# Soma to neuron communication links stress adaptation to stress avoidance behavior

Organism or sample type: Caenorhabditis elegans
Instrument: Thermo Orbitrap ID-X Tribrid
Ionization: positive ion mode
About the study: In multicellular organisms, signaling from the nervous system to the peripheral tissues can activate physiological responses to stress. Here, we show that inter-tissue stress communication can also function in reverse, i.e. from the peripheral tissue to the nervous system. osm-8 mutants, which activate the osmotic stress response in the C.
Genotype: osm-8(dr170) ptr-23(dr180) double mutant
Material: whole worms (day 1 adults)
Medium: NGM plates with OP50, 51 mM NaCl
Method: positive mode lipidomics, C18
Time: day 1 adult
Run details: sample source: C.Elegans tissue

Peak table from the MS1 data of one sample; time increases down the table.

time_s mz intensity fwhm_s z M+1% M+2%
1015 748.5848 2.5e5 6 - - -
1015 884.6732 2.3e5 8 1 55 -
1015 706.5976 1.6e5 8 - - -
1015 784.6211 1.6e5 6 - - -
1017 772.6660 4.4e5 6 - - -
1017 800.6970 4.0e5 6 - - -
1017 655.5270 3.5e5 8 1 45 -
1017 678.6031 3.0e5 6 1 61 -
1017 678.5663 2.9e5 12 1 42 -
1017 877.7448 2.8e5 6 - - -
1017 414.2695 1.8e5 23 - - -
1018 624.5924 8.3e5 6 1 44 -
1018 866.6627 3.0e5 8 1 56 -
1020 824.6159 4.6e5 8 1 58 -
1020 606.5817 3.9e5 6 - - -
1020 844.6441 3.1e5 6 - - -
1020 339.2890 3.0e5 9 - - -
1020 872.6735 2.4e5 6 - - -
1020 659.4835 1.9e5 6 - - -
1020 368.2278 1.6e5 21 - - -
1021 612.5559 1.0e6 9 1 39 -
1021 643.5270 8.5e5 9 1 47 -
1021 666.6030 6.4e5 9 1 48 -
1021 780.5875 3.8e5 8 1 55 -
1021 402.2485 2.3e5 184 - - -
1021 329.1569 1.3e5 20 - - -
1023 728.5822 1.1e6 6 1 53 -
1023 413.2660 6.9e5 158 - - -
1023 775.6317 6.4e5 6 1 52 -
1023 450.4304 3.9e5 6 - - -
1023 756.6129 3.7e5 6 - - -
1023 617.5113 3.6e5 11 1 44 -
1023 306.1910 2.8e5 163 - - -
1023 788.6525 2.7e5 9 - - -
1023 582.5815 2.1e5 6 - - -
1023 786.6362 1.4e5 6 - - -
1024 1307.9110 1.4e5 6 - - -
1026 667.5268 3.8e5 6 - - -
1026 656.6186 3.7e5 6 - - -
1026 603.5340 2.4e5 6 1 59 -
